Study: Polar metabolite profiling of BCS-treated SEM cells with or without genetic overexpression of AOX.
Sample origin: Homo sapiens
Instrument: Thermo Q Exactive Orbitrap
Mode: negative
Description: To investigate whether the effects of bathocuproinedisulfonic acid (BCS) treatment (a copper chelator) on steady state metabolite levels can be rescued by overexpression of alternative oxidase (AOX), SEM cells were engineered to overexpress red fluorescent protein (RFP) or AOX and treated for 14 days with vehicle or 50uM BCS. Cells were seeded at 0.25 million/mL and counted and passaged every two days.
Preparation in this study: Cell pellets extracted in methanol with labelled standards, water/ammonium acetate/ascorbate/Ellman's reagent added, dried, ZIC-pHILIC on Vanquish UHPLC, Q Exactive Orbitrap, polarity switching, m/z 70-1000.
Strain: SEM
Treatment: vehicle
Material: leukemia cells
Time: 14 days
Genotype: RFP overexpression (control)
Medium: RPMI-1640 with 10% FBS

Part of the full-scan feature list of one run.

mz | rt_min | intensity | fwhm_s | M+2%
421.003 | 7.28 | 8.0e4 | 5 | -
173.027 | 7.28 | 7.4e4 | 6 | -
199.098 | 7.28 | 7.2e4 | 18 | -
361.040 | 7.28 | 6.6e4 | 6 | -
281.028 | 7.28 | 5.9e4 | 9 | -
405.028 | 7.30 | 4.4e5 | 7 | -
402.107 | 7.30 | 6.6e4 | 15 | -
85.029 | 7.30 | 1.3e6 | 28 | -
138.002 | 7.30 | 1.0e6 | 28 | -
187.098 | 7.30 | 4.1e5 | 22 | -
367.007 | 7.30 | 3.2e5 | 18 | -
387.821 | 7.30 | 1.6e5 | 10 | -
217.016 | 7.30 | 1.3e5 | 12 | -
198.986 | 7.30 | 1.1e5 | 45 | -
197.977 | 7.30 | 1.1e5 | 6 | -
137.024 | 7.30 | 1.0e5 | 54 | -
343.029 | 7.30 | 8.6e4 | 14 | -
407.027 | 7.30 | 7.4e4 | 3 | -
465.069 | 7.30 | 7.2e4 | 4 | -
387.018 | 7.30 | 7.0e4 | 19 | -
319.987 | 7.30 | 5.9e4 | 9 | -
619.040 | 7.30 | 5.6e4 | 6 | -
120.070 | 7.33 | 1.0e6 | 15 | -
105.019 | 7.33 | 5.1e5 | 15 | -
265.056 | 7.33 | 2.4e5 | 10 | -
136.040 | 7.33 | 2.2e5 | 140 | -
183.988 | 7.33 | 1.3e5 | 18 | -
169.087 | 7.33 | 1.2e5 | 100 | -
200.174 | 7.33 | 9.2e4 | 7 | -
144.111 | 7.33 | 8.8e4 | 50 | -
141.092 | 7.33 | 8.6e4 | 30 | -
96.009 | 7.33 | 8.5e4 | 13 | -
305.052 | 7.33 | 8.2e4 | 13 | -
199.134 | 7.33 | 7.9e4 | 50 | -
507.035 | 7.33 | 7.6e4 | 10 | -
200.986 | 7.33 | 7.2e4 | 13 | -
99.045 | 7.33 | 7.0e4 | 48 | -
163.077 | 7.33 | 5.9e4 | 16 | -
303.045 | 7.35 | 7.7e4 | 24 | -
100.986 | 7.35 | 6.3e4 | 39 | -
255.062 | 7.35 | 5.9e4 | 9 | -
362.993 | 7.38 | 6.2e5 | 3 | -
230.010 | 7.38 | 1.9e5 | 3 | -
215.020 | 7.38 | 1.4e5 | 10 | -
141.019 | 7.38 | 1.3e5 | 54 | -
423.039 | 7.38 | 9.3e4 | 9 | -
143.035 | 7.38 | 7.9e4 | 42 | -
389.053 | 7.38 | 7.4e4 | 6 | -
153.092 | 7.38 | 6.9e4 | 9 | -
336.327 | 7.38 | 6.1e4 | 39 | -
461.074 | 7.40 | 7.8e5 | 16 | 4
458.903 | 7.40 | 1.9e5 | 36 | -
460.078 | 7.40 | 1.9e5 | 12 | -
356.999 | 7.40 | 1.6e5 | 35 | -
351.073 | 7.40 | 5.5e4 | 10 | -
171.030 | 7.40 | 8.6e5 | 26 | -
164.989 | 7.40 | 1.7e5 | 24 | -
183.000 | 7.40 | 1.4e5 | 24 | -
379.978 | 7.40 | 1.3e5 | 31 | -
209.003 | 7.40 | 9.7e4 | 39 | -
124.018 | 7.40 | 7.0e4 | 26 | -
469.084 | 7.40 | 6.6e4 | 20 | -
477.070 | 7.40 | 5.7e4 | 12 | -
197.913 | 7.40 | 5.7e4 | 25 | -
137.941 | 7.40 | 5.5e4 | 15 | -
297.047 | 7.43 | 4.8e5 | 53 | -
151.061 | 7.43 | 2.4e5 | 15 | -
197.995 | 7.43 | 1.0e5 | 13 | -
531.116 | 7.43 | 9.6e4 | 12 | -
135.045 | 7.43 | 8.5e4 | 45 | -
549.025 | 7.43 | 6.5e4 | 29 | -
220.147 | 7.43 | 6.1e4 | 7 | -
475.070 | 7.43 | 5.8e4 | 8 | -
170.028 | 7.43 | 5.6e4 | 15 | -
479.085 | 7.45 | 1.8e5 | 18 | -
584.977 | 7.45 | 9.1e4 | 7 | -
398.963 | 7.45 | 6.6e4 | 6 | -
124.023 | 7.45 | 3.8e5 | 56 | -
223.028 | 7.45 | 2.8e5 | 47 | -
303.035 | 7.45 | 1.4e5 | 25 | -
355.052 | 7.45 | 1.4e5 | 13 | -
197.977 | 7.45 | 1.3e5 | 15 | -
205.160 | 7.45 | 1.1e5 | 50 | -
185.112 | 7.45 | 9.7e4 | 56 | -
348.029 | 7.45 | 6.7e4 | 21 | -
172.033 | 7.45 | 6.5e4 | 16 | -
213.150 | 7.45 | 5.5e4 | 7 | -
478.089 | 7.45 | 5.5e4 | 12 | -
239.129 | 7.45 | 5.5e4 | 4 | -
229.987 | 7.48 | 1.3e6 | 3 | -
89.024 | 7.48 | 1.2e6 | 6 | -
362.993 | 7.48 | 7.0e5 | 3 | -
275.013 | 7.48 | 6.7e5 | 3 | -
350.975 | 7.48 | 6.1e5 | 3 | -
260.993 | 7.48 | 3.7e5 | 3 | -
122.991 | 7.48 | 3.5e5 | 12 | -
228.013 | 7.48 | 3.0e5 | 3 | -
275.979 | 7.48 | 2.5e5 | 4 | -
273.976 | 7.48 | 2.3e5 | 4 | -
110.991 | 7.48 | 2.3e5 | 6 | -
106.996 | 7.48 | 2.3e5 | 63 | -
305.032 | 7.48 | 2.2e5 | 13 | -
276.987 | 7.48 | 2.1e5 | 3 | -
303.975 | 7.48 | 1.9e5 | 4 | -
321.985 | 7.48 | 1.7e5 | 3 | -
108.004 | 7.48 | 1.5e5 | 36 | -
261.980 | 7.48 | 1.0e5 | 3 | -
453.089 | 7.48 | 1.0e5 | 15 | -
277.995 | 7.48 | 1.0e5 | 4 | -
527.043 | 7.48 | 8.3e4 | 27 | -
375.075 | 7.48 | 7.9e4 | 10 | -
219.032 | 7.48 | 7.8e4 | 9 | -
304.036 | 7.48 | 6.4e4 | 13 | -
138.015 | 7.48 | 6.2e4 | 13 | -
352.971 | 7.48 | 5.9e4 | 4 | -
169.098 | 7.48 | 5.8e4 | 29 | -
475.090 | 7.48 | 5.4e4 | 14 | -
323.043 | 7.50 | 6.9e4 | 14 | -
99.009 | 7.50 | 9.9e5 | 6 | -
123.015 | 7.50 | 9.4e5 | 38 | -
476.085 | 7.50 | 1.9e5 | 13 | -
212.076 | 7.50 | 7.6e4 | 12 | -
413.058 | 7.50 | 6.1e4 | 15 | -
464.991 | 7.50 | 5.5e4 | 21 | -
166.054 | 7.53 | 3.8e5 | 47 | -
254.015 | 7.53 | 1.6e5 | 30 | -
135.945 | 7.53 | 1.5e5 | 59 | -
151.994 | 7.53 | 1.0e5 | 33 | -
172.958 | 7.53 | 8.7e4 | 50 | -
206.031 | 7.55 | 1.2e6 | 29 | -
143.108 | 7.55 | 9.9e5 | 21 | -
347.026 | 7.55 | 3.5e5 | 32 | -
162.041 | 7.55 | 2.0e5 | 41 | -
189.091 | 7.55 | 1.9e5 | 11 | -
170.008 | 7.55 | 1.6e5 | 57 | -
95.980 | 7.55 | 1.6e5 | 56 | -
197.995 | 7.55 | 1.3e5 | 24 | -
235.170 | 7.55 | 1.2e5 | 47 | -
149.046 | 7.55 | 1.1e5 | 21 | -
407.064 | 7.55 | 1.0e5 | 5 | -
487.094 | 7.55 | 9.8e4 | 18 | -
131.071 | 7.55 | 9.2e4 | 50 | -
127.040 | 7.55 | 7.7e4 | 47 | -
207.023 | 7.55 | 7.7e4 | 42 | -
155.071 | 7.55 | 7.1e4 | 44 | -
221.030 | 7.55 | 6.6e4 | 15 | -
191.029 | 7.55 | 6.2e4 | 17 | -
443.013 | 7.55 | 6.2e4 | 21 | -
84.009 | 7.55 | 5.7e4 | 17 | -
406.044 | 7.57 | 3.9e5 | 34 | -
372.971 | 7.57 | 2.2e5 | 53 | -
405.048 | 7.57 | 1.7e5 | 18 | -
291.008 | 7.57 | 6.5e4 | 23 | -
151.040 | 7.58 | 2.3e5 | 65 | -
425.057 | 7.58 | 1.5e5 | 12 | -
424.054 | 7.58 | 1.4e5 | 29 | -
261.149 | 7.58 | 9.9e4 | 44 | -
135.971 | 7.58 | 9.6e4 | 45 | -
112.988 | 7.60 | 5.4e5 | 8 | -
229.987 | 7.60 | 3.4e5 | 4 | -
625.951 | 7.60 | 1.6e5 | 4 | -
276.987 | 7.60 | 1.2e5 | 6 | -
584.977 | 7.60 | 1.2e5 | 6 | -
197.977 | 7.60 | 1.2e5 | 15 | -
228.013 | 7.60 | 1.2e5 | 4 | -
152.981 | 7.60 | 7.6e4 | 27 | -
167.038 | 7.60 | 7.4e4 | 47 | -
200.986 | 7.60 | 7.3e4 | 27 | -
167.989 | 7.60 | 6.7e4 | 11 | -
275.980 | 7.60 | 6.6e4 | 5 | -
173.118 | 7.60 | 6.1e4 | 41 | -
154.087 | 7.60 | 5.7e4 | 8 | -
245.015 | 7.60 | 5.7e4 | 6 | -
93.034 | 7.63 | 2.3e5 | 53 | -
249.150 | 7.63 | 1.5e5 | 48 | -
170.994 | 7.63 | 1.3e5 | 12 | -
379.015 | 7.63 | 7.4e4 | 32 | -
313.004 | 7.63 | 6.8e4 | 30 | -
155.108 | 7.63 | 6.2e4 | 47 | -
117.056 | 7.63 | 5.9e4 | 32 | -
509.034 | 7.63 | 5.5e4 | 30 | -
260.993 | 7.65 | 1.9e5 | 6 | -
398.960 | 7.65 | 8.5e4 | 6 | -
273.976 | 7.65 | 7.4e4 | 5 | -
784.155 | 7.65 | 1.7e5 | 11 | -
407.047 | 7.65 | 6.4e4 | 20 | -
241.145 | 7.65 | 5.6e4 | 48 | -
390.982 | 7.68 | 1.1e5 | 32 | -
177.092 | 7.68 | 9.4e4 | 48 | -
118.041 | 7.68 | 7.9e4 | 50 | -
134.046 | 7.68 | 6.8e4 | 12 | -
299.044 | 7.68 | 6.6e4 | 45 | -
423.070 | 7.68 | 6.4e4 | 20 | -
137.941 | 7.68 | 5.7e4 | 14 | -
80.965 | 7.70 | 7.5e5 | 53 | -
101.061 | 7.70 | 3.7e5 | 144 | -
323.062 | 7.70 | 2.8e5 | 24 | -
92.022 | 7.70 | 1.3e5 | 51 | -
398.058 | 7.70 | 8.0e4 | 28 | -
133.087 | 7.70 | 7.7e4 | 42 | -
120.999 | 7.70 | 6.9e4 | 15 | -
277.943 | 7.70 | 5.7e4 | 33 | -
143.108 | 7.73 | 9.2e5 | 8 | -
220.179 | 7.73 | 3.0e5 | 55 | -
371.066 | 7.73 | 1.6e5 | 53 | -
193.072 | 7.73 | 1.5e5 | 14 | -
96.977 | 7.73 | 1.1e5 | 48 | -
166.040 | 7.73 | 9.6e4 | 48 | -
402.061 | 7.73 | 7.2e4 | 38 | -
176.020 | 7.73 | 5.6e4 | 9 | -
330.047 | 7.75 | 9.7e4 | 23 | -
419.068 | 7.75 | 8.1e4 | 39 | -
75.009 | 7.75 | 9.7e5 | 63 | -
274.000 | 7.75 | 2.6e5 | 4 | -
229.986 | 7.75 | 2.3e5 | 3 | -
260.993 | 7.75 | 1.9e5 | 3 | -
427.054 | 7.75 | 1.6e5 | 30 | -
276.987 | 7.75 | 1.4e5 | 5 | -
625.952 | 7.75 | 1.4e5 | 3 | -
210.034 | 7.75 | 1.0e5 | 50 | -
275.980 | 7.75 | 7.9e4 | 5 | -
228.013 | 7.75 | 6.6e4 | 3 | -
321.001 | 7.75 | 6.6e4 | 5 | -
399.042 | 7.75 | 6.0e4 | 31 | -
189.052 | 7.75 | 5.9e4 | 17 | -
125.061 | 7.75 | 5.8e4 | 11 | -
408.047 | 7.78 | 2.0e5 | 53 | -
93.019 | 7.78 | 9.5e4 | 39 | -
172.143 | 7.78 | 6.8e4 | 35 | -
213.150 | 7.78 | 6.0e4 | 32 | -
100.004 | 7.78 | 5.9e4 | 23 | -
125.097 | 7.78 | 5.5e4 | 30 | -
422.004 | 7.80 | 1.3e5 | 45 | -
401.058 | 7.80 | 4.5e5 | 45 | -
381.031 | 7.80 | 3.7e5 | 40 | -
408.060 | 7.80 | 3.4e5 | 29 | -
71.014 | 7.80 | 2.9e5 | 32 | -
201.041 | 7.80 | 1.8e5 | 30 | -
259.046 | 7.80 | 1.8e5 | 41 | -
426.070 | 7.80 | 1.5e5 | 23 | -
243.051 | 7.80 | 1.3e5 | 24 | -
197.996 | 7.80 | 1.1e5 | 18 | -
201.982 | 7.80 | 1.0e5 | 62 | -
183.013 | 7.80 | 7.7e4 | 51 | -
151.997 | 7.80 | 7.6e4 | 18 | -
378.073 | 7.80 | 6.4e4 | 8 | -
224.028 | 7.80 | 5.7e4 | 18 | -
382.063 | 7.83 | 3.5e5 | 18 | -
403.061 | 7.83 | 2.2e5 | 16 | -
342.045 | 7.83 | 6.7e4 | 20 | -
325.998 | 7.85 | 7.9e4 | 15 | -
270.946 | 7.85 | 1.1e6 | 11 | 92
364.053 | 7.85 | 2.3e5 | 25 | -
80.917 | 7.85 | 1.4e5 | 12 | -
298.047 | 7.85 | 1.2e5 | 38 | -
404.044 | 7.85 | 1.1e5 | 22 | -
197.978 | 7.85 | 1.1e5 | 23 | -
185.987 | 7.85 | 1.0e5 | 47 | -
386.035 | 7.85 | 9.4e4 | 14 | -
305.052 | 7.85 | 7.4e4 | 27 | -
381.079 | 7.85 | 6.0e4 | 12 | -
163.113 | 7.85 | 5.8e4 | 38 | -
116.080 | 7.85 | 5.5e4 | 24 | -
142.999 | 7.88 | 7.1e5 | 8 | -
74.991 | 7.88 | 2.1e5 | 47 | -
113.024 | 7.88 | 1.2e5 | 60 | -
505.064 | 7.88 | 1.1e5 | 20 | -
419.988 | 7.88 | 1.0e5 | 32 | -
578.931 | 7.88 | 9.5e4 | 9 | -
397.080 | 7.88 | 8.7e4 | 12 | -
161.046 | 7.88 | 6.9e4 | 51 | -
197.979 | 7.88 | 6.9e4 | 9 | -
409.025 | 7.88 | 6.4e4 | 8 | -
152.981 | 7.88 | 5.6e4 | 6 | -
365.993 | 7.90 | 5.7e5 | 29 | -
253.093 | 7.90 | 5.6e4 | 12 | -
295.885 | 7.90 | 8.2e4 | 14 | -
249.171 | 7.90 | 7.1e4 | 47 | -
297.883 | 7.90 | 6.9e4 | 13 | -
331.048 | 7.90 | 6.6e4 | 23 | -
200.174 | 7.90 | 6.4e4 | 35 | -
76.970 | 7.93 | 2.7e5 | 51 | -
379.069 | 7.93 | 2.1e5 | 17 | -
351.074 | 7.93 | 2.1e5 | 11 | -
179.056 | 7.93 | 1.5e5 | 18 | -
149.010 | 7.93 | 1.1e5 | 47 | -
163.062 | 7.93 | 1.1e5 | 65 | -
93.001 | 7.93 | 1.0e5 | 27 | -
86.025 | 7.93 | 9.6e4 | 69 | -
133.014 | 7.93 | 7.8e4 | 35 | -
118.015 | 7.93 | 6.8e4 | 41 | -
229.986 | 7.96 | 1.1e5 | 5 | -
123.902 | 7.96 | 7.8e4 | 12 | -
118.030 | 7.96 | 5.8e4 | 18 | -
153.092 | 7.96 | 5.7e4 | 9 | -
112.988 | 7.98 | 6.4e5 | 14 | -
380.065 | 7.98 | 4.8e5 | 17 | -
380.052 | 7.98 | 4.7e5 | 15 | -
477.069 | 7.98 | 1.7e5 | 15 | -
361.058 | 7.98 | 1.4e5 | 6 | -
379.033 | 7.98 | 1.2e5 | 17 | -
288.056 | 7.98 | 7.4e4 | 10 | -
344.977 | 7.98 | 6.9e4 | 16 | -
379.052 | 7.98 | 6.8e4 | 15 | -
377.053 | 8.00 | 1.6e5 | 16 | -
362.054 | 8.01 | 3.5e5 | 15 | -
116.983 | 8.01 | 1.5e5 | 45 | -
433.080 | 8.01 | 1.1e5 | 16 | -
163.032 | 8.01 | 1.0e5 | 6 | -
102.056 | 8.01 | 8.8e4 | 11 | -
327.047 | 8.01 | 8.5e4 | 9 | -
362.041 | 8.03 | 9.5e5 | 16 | -
378.049 | 8.03 | 4.5e5 | 15 | -
382.051 | 8.03 | 2.4e5 | 16 | -
247.994 | 8.03 | 1.3e5 | 9 | -
395.064 | 8.03 | 9.9e4 | 15 | -
142.015 | 8.03 | 6.8e4 | 11 | -
118.015 | 8.03 | 6.0e4 | 6 | -
145.087 | 8.03 | 5.9e4 | 12 | -
459.026 | 8.05 | 5.8e4 | 15 | -
287.052 | 8.06 | 6.9e5 | 11 | -
112.988 | 8.06 | 6.6e5 | 5 | -
111.020 | 8.06 | 2.4e5 | 14 | -
335.025 | 8.06 | 1.2e5 | 6 | -
173.093 | 8.06 | 7.6e4 | 6 | -
207.015 | 8.06 | 5.9e4 | 39 | -
377.034 | 8.08 | 1.7e5 | 12 | -
349.014 | 8.08 | 4.9e5 | 9 | -
305.024 | 8.08 | 2.3e5 | 9 | -
266.998 | 8.08 | 2.1e5 | 8 | -
220.983 | 8.08 | 2.0e5 | 9 | -
353.009 | 8.08 | 1.5e5 | 9 | -
258.023 | 8.08 | 1.3e5 | 7 | -
163.081 | 8.08 | 1.0e5 | 8 | -
94.925 | 8.08 | 6.6e4 | 8 | -
148.994 | 8.08 | 6.3e4 | 11 | -
366.074 | 8.10 | 5.5e4 | 6 | -
138.986 | 8.11 | 8.1e5 | 6 | -
197.808 | 8.11 | 6.6e5 | 15 | -
365.054 | 8.11 | 5.7e5 | 15 | -
195.811 | 8.11 | 5.2e5 | 17 | -
291.053 | 8.11 | 4.8e5 | 6 | -
229.987 | 8.11 | 4.7e5 | 3 | -
167.021 | 8.11 | 3.9e5 | 11 | -
362.993 | 8.11 | 3.6e5 | 5 | -
199.805 | 8.11 | 3.6e5 | 18 | -
350.976 | 8.11 | 3.3e5 | 3 | -
446.990 | 8.11 | 3.2e5 | 5 | -
163.017 | 8.11 | 2.9e5 | 11 | -
275.013 | 8.11 | 2.8e5 | 4 | -
160.991 | 8.11 | 2.1e5 | 20 | -
132.868 | 8.11 | 1.8e5 | 29 | -
345.027 | 8.11 | 1.8e5 | 12 | -
393.049 | 8.11 | 1.7e5 | 14 | -
364.058 | 8.11 | 1.6e5 | 6 | -
394.009 | 8.11 | 1.2e5 | 6 | -
290.057 | 8.11 | 1.1e5 | 3 | -
331.053 | 8.11 | 8.8e4 | 6 | -
359.048 | 8.11 | 8.6e4 | 6 | -
397.008 | 8.11 | 8.4e4 | 13 | -
277.037 | 8.11 | 7.9e4 | 5 | -
421.044 | 8.11 | 6.1e4 | 12 | -
131.024 | 8.11 | 5.6e4 | 9 | -
260.993 | 8.13 | 3.1e5 | 3 | -
586.993 | 8.13 | 1.9e5 | 5 | -
276.987 | 8.13 | 1.5e5 | 5 | -
416.947 | 8.13 | 1.3e5 | 5 | -
426.937 | 8.13 | 1.3e5 | 5 | -
274.000 | 8.13 | 1.3e5 | 6 | -
366.987 | 8.13 | 1.1e5 | 6 | -
625.953 | 8.13 | 7.9e4 | 3 | -
584.977 | 8.13 | 7.3e4 | 4 | -
350.042 | 8.13 | 6.1e4 | 10 | -
369.013 | 8.13 | 5.0e5 | 9 | -
195.051 | 8.13 | 4.3e5 | 11 | -
373.063 | 8.13 | 2.7e5 | 18 | -
367.069 | 8.13 | 2.2e5 | 8 | -
201.052 | 8.13 | 1.3e5 | 8 | -
189.021 | 8.13 | 1.2e5 | 12 | -
200.020 | 8.13 | 1.0e5 | 8 | -
222.981 | 8.13 | 9.5e4 | 7 | -
431.031 | 8.13 | 7.9e4 | 15 | -
257.041 | 8.13 | 6.8e4 | 8 | -
535.053 | 8.13 | 6.3e4 | 8 | -
309.171 | 8.13 | 6.3e4 | 3 | -
231.051 | 8.13 | 6.0e4 | 11 | -
266.002 | 8.13 | 5.6e4 | 9 | -
562.066 | 8.13 | 5.5e4 | 12 | -
335.001 | 8.15 | 1.1e5 | 18 | -
349.039 | 8.16 | 6.2e5 | 9 | -
163.033 | 8.16 | 4.5e5 | 5 | -
211.001 | 8.16 | 4.2e5 | 9 | -
380.986 | 8.16 | 3.4e5 | 12 | -
353.037 | 8.16 | 2.2e5 | 14 | -
315.033 | 8.16 | 1.6e5 | 15 | -
173.082 | 8.16 | 1.5e5 | 20 | -
138.014 | 8.16 | 9.6e4 | 9 | -
293.069 | 8.16 | 6.8e4 | 10 | -
561.989 | 8.16 | 6.7e4 | 8 | -
325.058 | 8.16 | 5.9e4 | 6 | -
